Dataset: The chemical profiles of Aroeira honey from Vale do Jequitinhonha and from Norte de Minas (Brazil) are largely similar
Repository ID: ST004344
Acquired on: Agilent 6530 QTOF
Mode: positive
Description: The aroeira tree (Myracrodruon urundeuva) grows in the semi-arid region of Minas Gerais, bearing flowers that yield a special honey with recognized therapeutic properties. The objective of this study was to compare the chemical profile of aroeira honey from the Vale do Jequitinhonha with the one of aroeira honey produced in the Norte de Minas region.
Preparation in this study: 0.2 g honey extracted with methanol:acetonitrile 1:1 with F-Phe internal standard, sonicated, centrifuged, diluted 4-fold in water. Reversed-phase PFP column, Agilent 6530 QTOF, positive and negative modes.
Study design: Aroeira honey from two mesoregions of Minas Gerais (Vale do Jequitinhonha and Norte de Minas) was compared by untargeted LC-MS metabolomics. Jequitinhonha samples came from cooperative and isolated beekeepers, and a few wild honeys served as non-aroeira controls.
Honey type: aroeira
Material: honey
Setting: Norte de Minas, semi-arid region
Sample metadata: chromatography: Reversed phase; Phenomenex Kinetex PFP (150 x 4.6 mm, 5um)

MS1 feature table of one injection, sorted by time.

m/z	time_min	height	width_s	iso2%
127.038	10.72	1.3e3	21	-
389.175	10.72	1.1e3	4	-
361.143	10.72	1.1e3	4	-
151.075	10.72	2.5e3	7	-
265.055	10.72	2.3e3	5	-
383.124	10.72	2.2e3	5	-
219.061	10.72	2.1e3	5	-
134.071	10.72	2.0e3	4	-
531.197	10.72	1.2e3	4	-
279.161	10.72	1.1e3	5	-
311.144	10.72	1.1e3	3	-
162.111	10.72	1.1e3	17	-
133.065	10.73	3.5e3	5	-
207.032	10.73	3.2e3	6	-
281.033	10.73	2.8e3	5	-
109.066	10.73	2.5e3	9	-
431.100	10.73	2.3e3	4	-
179.069	10.73	1.8e3	6	-
119.050	10.73	1.6e3	4	-
103.053	10.73	1.4e3	4	-
263.090	10.73	1.4e3	10	-
533.219	10.73	1.3e3	11	-
547.331	10.73	1.2e3	5	-
281.090	10.73	1.2e3	5	-
417.206	10.73	1.1e3	4	-
372.166	10.73	1.0e3	6	-
323.143	10.73	9.8e2	4	-
369.148	10.74	4.2e3	5	-
223.005	10.74	3.5e3	3	-
105.070	10.74	3.1e3	15	-
123.082	10.74	1.6e3	3	-
564.358	10.74	1.3e3	4	-
105.033	10.74	1.1e3	17	-
286.978	10.74	1.1e3	3	-
120.056	10.74	1.0e3	3	-
241.105	10.75	2.3e3	4	-
107.049	10.75	1.4e3	7	-
425.178	10.75	1.4e3	10	-
118.041	10.75	1.4e3	2	-
325.127	10.75	1.3e3	7	-
311.105	10.75	1.2e3	10	-
165.055	10.76	2.4e3	8	-
138.966	10.76	1.1e3	10	-
341.266	10.76	9.9e2	13	-
179.143	10.77	2.5e3	38	-
189.066	10.77	1.2e3	4	-
116.071	10.77	1.1e3	9	-
148.075	10.77	1.4e3	4	-
158.061	10.77	1.1e3	5	-
293.142	10.77	1.0e3	4	-
130.065	10.78	2.7e3	4	-
363.132	10.78	2.7e3	4	-
223.094	10.78	1.8e3	6	-
373.182	10.78	1.6e3	6	-
287.113	10.78	1.3e3	4	-
138.100	10.78	1.2e3	4	-
423.162	10.78	1.1e3	2	-
303.146	10.79	1.3e3	8	-
118.066	10.79	1.1e3	9	-
531.203	10.80	1.4e3	8	-
111.009	10.80	1.2e3	7	-
152.984	10.80	1.1e3	20	-
117.110	10.81	1.6e3	6	-
207.138	10.81	1.3e3	16	-
189.128	10.81	1.2e3	8	-
265.142	10.81	1.2e3	5	-
166.087	10.81	1.0e3	4	-
150.128	10.82	1.3e3	13	-
548.202	10.82	1.1e3	25	-
285.124	10.82	2.1e3	19	-
261.115	10.82	1.6e3	7	-
324.135	10.82	1.3e3	11	-
325.270	10.82	1.2e3	15	-
186.149	10.82	1.2e3	26	-
124.991	10.82	1.1e3	27	-
150.091	10.83	2.8e3	4	-
126.967	10.83	1.6e3	23	-
331.174	10.83	1.5e3	6	-
245.079	10.83	1.4e3	8	-
388.163	10.83	1.2e3	3	-
183.098	10.83	1.1e3	7	-
135.116	10.84	4.2e3	4	-
187.112	10.84	2.8e3	5	-
119.085	10.84	2.5e3	11	-
181.122	10.84	2.3e3	6	-
308.090	10.84	1.6e3	11	-
277.099	10.84	1.6e3	3	-
225.145	10.84	1.5e3	6	-
323.057	10.84	1.4e3	5	-
133.101	10.84	1.4e3	5	-
211.130	10.84	1.1e3	4	-
145.099	10.84	1.0e3	4	-
177.127	10.85	4.1e3	4	-
119.087	10.85	2.1e3	4	-
100.932	10.85	1.8e3	32	-
297.056	10.85	1.6e3	2	-
167.069	10.85	1.3e3	6	-
347.166	10.85	1.2e3	9	-
273.094	10.85	9.9e2	8	-
477.827	10.85	9.8e2	3	-
163.112	10.86	3.7e3	6	-
123.081	10.86	2.1e3	5	-
159.116	10.86	1.6e3	3	-
319.115	10.86	1.6e3	5	-
151.110	10.86	1.5e3	5	-
425.169	10.86	1.4e3	5	-
147.080	10.86	1.3e3	21	-
355.172	10.87	3.9e3	6	-
139.076	10.87	3.6e3	5	-
347.202	10.87	3.4e3	15	-
195.138	10.87	2.6e3	6	-
271.114	10.87	2.1e3	8	-
319.119	10.87	1.6e3	5	-
297.127	10.87	1.1e3	10	-
117.069	10.87	1.1e3	6	-
148.992	10.87	1.1e3	3	-
269.135	10.88	1.3e3	6	-
393.078	10.88	1.1e3	4	-
273.176	10.88	1.1e3	10	-
128.143	10.88	1.0e3	13	-
649.268	10.88	4.0e3	4	-
247.131	10.88	2.4e3	5	-
267.112	10.89	3.5e3	25	-
277.104	10.89	2.7e3	4	-
321.127	10.89	1.6e3	5	-
417.085	10.89	1.3e3	7	-
394.206	10.89	1.3e3	13	-
331.105	10.89	1.0e3	5	-
401.115	10.90	3.7e3	8	-
167.107	10.90	2.3e3	7	-
341.156	10.90	1.8e3	6	-
352.211	10.90	1.4e3	6	-
348.119	10.90	1.2e3	5	-
547.199	10.91	3.9e3	20	-
333.158	10.91	2.5e3	5	-
265.103	10.91	2.3e3	4	-
118.915	10.91	1.8e3	3	-
141.958	10.91	1.8e3	18	-
257.069	10.91	1.5e3	5	-
346.157	10.91	1.5e3	8	-
341.092	10.91	1.2e3	7	-
223.093	10.91	1.2e3	15	-
429.238	10.91	1.2e3	5	-
321.133	10.91	1.0e3	3	-
563.163	10.91	1.0e3	22	-
365.118	10.92	3.9e3	4	-
175.006	10.92	2.8e3	4	-
195.101	10.92	2.4e3	4	-
279.159	10.92	1.5e3	35	-
325.212	10.92	1.4e3	5	-
325.122	10.92	1.4e3	7	-
439.183	10.92	1.3e3	6	-
323.144	10.92	1.3e3	4	-
126.969	10.92	1.1e3	10	-
269.068	10.92	9.9e2	4	-
334.154	10.93	3.5e3	5	-
381.145	10.93	2.4e3	14	-
131.086	10.93	1.3e3	8	-
253.104	10.93	2.2e3	6	-
363.165	10.93	1.8e3	10	-
549.210	10.93	1.7e3	3	-
348.087	10.93	1.2e3	6	-
331.113	10.93	1.1e3	5	-
118.918	10.94	2.0e3	7	-
315.155	10.94	2.0e3	14	-
410.187	10.94	1.6e3	11	-
504.301	10.94	1.4e3	3	-
239.128	10.94	1.4e3	10	-
533.223	10.94	1.3e3	3	-
417.205	10.94	1.0e3	14	-
347.120	10.95	3.8e3	34	-
549.216	10.95	1.8e3	10	-
614.343	10.95	1.3e3	4	-
186.147	10.95	9.9e2	5	-
105.034	10.95	9.8e2	4	-
309.132	10.96	3.3e3	6	-
281.070	10.96	3.3e3	4	-
318.164	10.96	2.7e3	3	-
427.100	10.96	2.6e3	16	-
401.122	10.96	2.5e3	3	-
510.259	10.96	2.0e3	5	-
183.102	10.96	1.9e3	6	-
185.118	10.96	1.7e3	5	-
217.049	10.96	1.4e3	23	-
262.106	10.96	1.2e3	3	-
151.077	10.96	1.0e3	11	-
407.130	10.97	2.3e3	11	-
393.294	10.97	2.0e3	6	-
401.176	10.97	2.0e3	6	-
193.049	10.97	1.4e3	8	-
112.991	10.97	1.1e3	6	-
103.054	10.97	1.1e3	10	-
279.119	10.97	1.1e3	14	-
409.089	10.97	1.1e3	14	-
131.084	10.97	1.0e3	11	-
174.053	10.97	1.0e3	3	-
326.149	10.98	4.2e3	5	-
401.179	10.98	3.0e3	4	-
503.186	10.98	1.7e3	3	-
219.097	10.98	1.7e3	5	-
